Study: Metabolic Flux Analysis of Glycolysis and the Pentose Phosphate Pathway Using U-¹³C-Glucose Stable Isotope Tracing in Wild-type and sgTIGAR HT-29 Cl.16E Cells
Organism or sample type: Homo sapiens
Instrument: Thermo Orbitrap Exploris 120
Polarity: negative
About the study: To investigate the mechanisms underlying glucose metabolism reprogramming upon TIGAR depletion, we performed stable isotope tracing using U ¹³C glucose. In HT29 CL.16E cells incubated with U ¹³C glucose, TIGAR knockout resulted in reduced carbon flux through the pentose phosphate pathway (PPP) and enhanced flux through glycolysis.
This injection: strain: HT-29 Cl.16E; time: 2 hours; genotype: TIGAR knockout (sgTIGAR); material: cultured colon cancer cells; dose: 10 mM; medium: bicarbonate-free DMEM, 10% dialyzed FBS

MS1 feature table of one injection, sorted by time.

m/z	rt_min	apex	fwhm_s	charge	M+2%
988.917	0.34	5.3e5	2	-	-
627.059	0.34	4.9e5	2	1	-
157.123	0.34	4.5e5	1	-	-
149.010	0.34	3.7e5	2	-	-
134.047	0.34	2.7e5	12	-	-
463.012	0.34	2.7e5	1	-	-
585.329	0.34	2.7e5	1	-	-
402.991	0.34	2.5e5	1	-	-
313.079	0.34	2.3e5	1	-	-
243.899	0.34	2.3e5	2	-	-
158.939	0.34	2.2e5	2	-	-
328.968	0.34	1.9e5	2	-	-
404.988	0.34	1.8e5	1	-	-
449.135	0.34	1.3e6	2	1	-
543.296	0.34	1.2e6	2	1	-
862.445	0.34	1.0e6	1	1	-
555.286	0.34	9.7e5	2	1	-
860.535	0.34	8.9e5	1	1	-
321.207	0.34	7.3e5	1	-	-
165.041	0.34	5.9e5	2	-	-
91.022	0.34	5.8e5	2	-	-
375.185	0.34	5.4e5	1	-	-
297.047	0.34	4.9e5	3	-	-
447.120	0.34	3.2e5	1	-	-
567.286	0.34	3.1e5	1	-	-
875.449	0.34	2.1e5	1	-	-
359.154	0.34	2.0e5	1	-	-
434.266	0.35	1.9e6	2	1	-
656.947	0.35	1.9e6	2	-	-
301.166	0.35	1.8e6	2	1	-
402.135	0.35	1.0e6	2	1	-
417.322	0.35	1.0e6	2	1	-
242.176	0.35	9.7e5	2	1	-
233.155	0.35	8.8e5	2	-	-
389.291	0.35	7.3e5	1	-	-
626.039	0.35	7.3e5	2	1	67
410.221	0.35	6.8e5	1	-	-
558.260	0.35	5.4e5	2	-	-
325.217	0.35	5.0e5	1	-	-
373.045	0.35	4.8e5	4	-	-
547.307	0.35	4.3e5	2	-	-
375.242	0.35	4.2e5	2	-	-
527.088	0.35	4.0e5	2	-	-
381.247	0.35	3.9e5	1	-	-
299.026	0.35	3.8e5	2	-	-
468.970	0.35	3.3e5	1	-	-
329.155	0.35	2.9e5	1	-	-
390.240	0.35	2.8e5	1	-	-
529.085	0.35	2.6e5	2	-	-
599.020	0.35	2.3e5	1	-	-
291.091	0.35	2.2e5	1	-	-
221.155	0.35	1.4e6	4	-	-
250.145	0.35	1.3e6	2	-	-
359.165	0.35	1.0e6	2	-	-
507.288	0.35	9.0e5	2	1	-
225.025	0.35	7.2e5	2	-	-
550.282	0.35	6.3e5	1	-	-
418.973	0.35	6.2e5	3	-	-
437.241	0.35	5.1e5	1	-	-
86.000	0.35	3.9e5	8	-	-
345.149	0.35	3.6e5	2	-	-
219.175	0.35	3.4e5	2	-	-
601.017	0.35	2.2e5	1	-	-
269.139	0.35	1.9e5	1	-	-
899.346	0.35	1.9e6	2	1	63
116.929	0.35	1.1e6	4	-	-
865.502	0.35	7.1e5	2	1	-
800.309	0.35	5.5e5	2	-	-
421.227	0.35	5.3e5	2	-	-
421.203	0.35	4.5e5	2	-	-
420.145	0.35	4.5e5	3	-	-
413.197	0.35	4.1e5	3	-	-
913.344	0.35	4.1e5	1	-	-
891.368	0.36	1.5e6	1	-	-
492.046	0.36	1.4e6	2	-	-
490.962	0.36	1.3e6	2	-	-
791.487	0.36	1.3e6	2	1	-
773.533	0.36	1.2e6	2	-	-
658.517	0.36	1.2e6	2	1	-
487.051	0.36	9.4e5	2	-	-
425.056	0.36	9.3e5	2	-	-
407.187	0.36	8.4e5	1	-	-
368.977	0.36	8.3e5	2	-	-
309.280	0.36	8.3e5	3	-	-
381.232	0.36	7.2e5	3	-	-
893.365	0.36	6.9e5	2	1	-
134.895	0.36	6.9e5	4	-	-
717.471	0.36	6.6e5	4	-	-
167.144	0.36	5.9e5	2	-	-
112.052	0.36	5.7e5	39	-	-
285.054	0.36	5.5e5	2	-	-
353.216	0.36	5.2e5	2	-	-
697.468	0.36	4.2e5	1	-	-
299.132	0.36	4.1e5	1	-	-
255.062	0.36	4.1e5	1	-	-
474.062	0.36	4.1e5	1	-	-
333.150	0.36	3.7e5	2	-	-
126.905	0.36	3.4e5	2	-	-
802.305	0.36	3.4e5	1	-	-
745.502	0.36	1.6e6	2	-	-
713.321	0.36	1.4e6	2	1	-
765.264	0.36	1.3e6	2	1	83
721.240	0.36	6.9e5	1	-	-
368.242	0.36	6.7e5	2	-	-
427.053	0.36	6.1e5	2	-	-
78.814	0.36	5.6e5	2	-	-
793.502	0.36	4.7e5	2	-	-
121.270	0.36	4.4e5	2	-	-
852.611	0.36	4.4e5	4	-	-
477.028	0.36	4.3e5	2	-	-
381.241	0.36	3.7e5	1	-	-
154.064	0.36	2.6e5	2	-	-
475.056	0.36	2.6e5	2	-	-
239.060	0.37	1.4e6	4	-	-
223.134	0.37	1.3e6	2	-	-
866.591	0.37	9.9e5	4	-	-
224.028	0.37	7.8e5	5	-	-
753.297	0.37	6.9e5	2	-	-
890.591	0.37	6.4e5	2	1	-
447.270	0.37	5.9e5	2	-	-
79.037	0.37	4.4e5	1	-	-
222.158	0.37	3.1e5	3	-	-
366.226	0.37	2.8e5	2	-	-
363.252	0.37	1.9e6	3	-	-
309.174	0.37	1.2e6	2	-	-
679.281	0.37	1.2e6	2	-	-
802.597	0.37	1.2e6	5	-	-
865.579	0.37	1.1e6	2	-	-
75.700	0.37	9.6e5	2	-	-
719.243	0.37	9.0e5	2	-	-
472.056	0.37	8.8e5	3	-	-
75.922	0.37	6.7e5	2	-	-
824.581	0.37	6.6e5	3	-	-
340.210	0.37	5.9e5	3	-	-
695.312	0.37	5.5e5	2	-	-
338.125	0.37	5.4e5	2	-	-
561.486	0.37	5.3e5	2	-	-
397.226	0.37	5.3e5	3	-	-
298.072	0.37	5.3e5	2	-	-
419.239	0.37	4.7e5	3	-	-
479.025	0.37	4.7e5	3	-	-
830.628	0.37	4.1e5	5	-	-
341.206	0.37	3.5e5	2	-	-
329.249	0.38	1.8e6	3	1	-
685.290	0.38	1.6e6	2	1	-
729.297	0.38	1.4e6	2	1	64
201.071	0.38	1.3e6	4	-	-
630.485	0.38	1.3e6	2	-	-
840.576	0.38	1.2e6	2	1	-
157.024	0.38	1.1e6	1	-	-
302.221	0.38	1.0e6	3	-	-
533.455	0.38	7.8e5	2	-	-
280.236	0.38	7.2e5	3	-	-
727.281	0.38	6.3e5	2	-	-
667.281	0.38	5.9e5	2	-	-
796.343	0.38	5.6e5	2	-	-
868.606	0.38	5.3e5	2	-	-
393.172	0.38	5.1e5	2	-	-
819.551	0.38	4.3e5	5	-	-
295.296	0.38	3.8e5	3	-	-
268.236	0.38	3.5e5	4	-	-
842.592	0.38	1.7e6	4	1	-
347.204	0.38	1.0e6	2	-	-
850.597	0.38	8.8e5	3	1	-
705.296	0.38	6.5e5	1	-	-
90.010	0.38	6.0e5	1	-	-
154.991	0.38	5.3e5	3	-	-
490.060	0.38	4.5e5	2	-	-
277.181	0.38	4.3e5	4	-	-
87.840	0.38	3.8e5	1	-	-
838.561	0.39	1.4e6	4	1	-
184.984	0.39	1.3e6	1	-	-
200.012	0.39	1.2e6	1	-	-
91.030	0.39	1.1e6	1	-	-
277.217	0.39	9.1e5	3	-	-
353.200	0.39	8.2e5	2	-	-
653.265	0.39	7.4e5	2	-	-
800.563	0.39	6.2e5	2	-	-
867.594	0.39	5.6e5	2	-	-
445.187	0.39	5.0e5	3	-	-
364.255	0.39	4.9e5	2	-	-
353.210	0.39	4.8e5	3	-	-
299.309	0.39	4.2e5	2	-	-
385.236	0.39	4.2e5	3	-	-
768.310	0.39	3.6e5	2	-	-
776.581	0.39	1.8e6	5	1	-
748.529	0.39	1.6e6	4	1	-
864.576	0.39	1.4e6	4	-	-
814.560	0.39	1.3e6	4	1	-
804.577	0.39	1.1e6	5	-	-
723.517	0.39	9.8e5	3	-	-
830.592	0.39	8.4e5	5	-	-
793.570	0.39	8.4e5	6	-	-
772.529	0.39	7.1e5	4	-	-
90.731	0.39	6.6e5	2	-	-
723.216	0.39	6.1e5	2	-	-
341.270	0.39	5.9e5	4	-	-
782.326	0.39	5.9e5	2	-	-
784.324	0.39	5.8e5	2	-	-
836.544	0.39	5.3e5	2	-	-
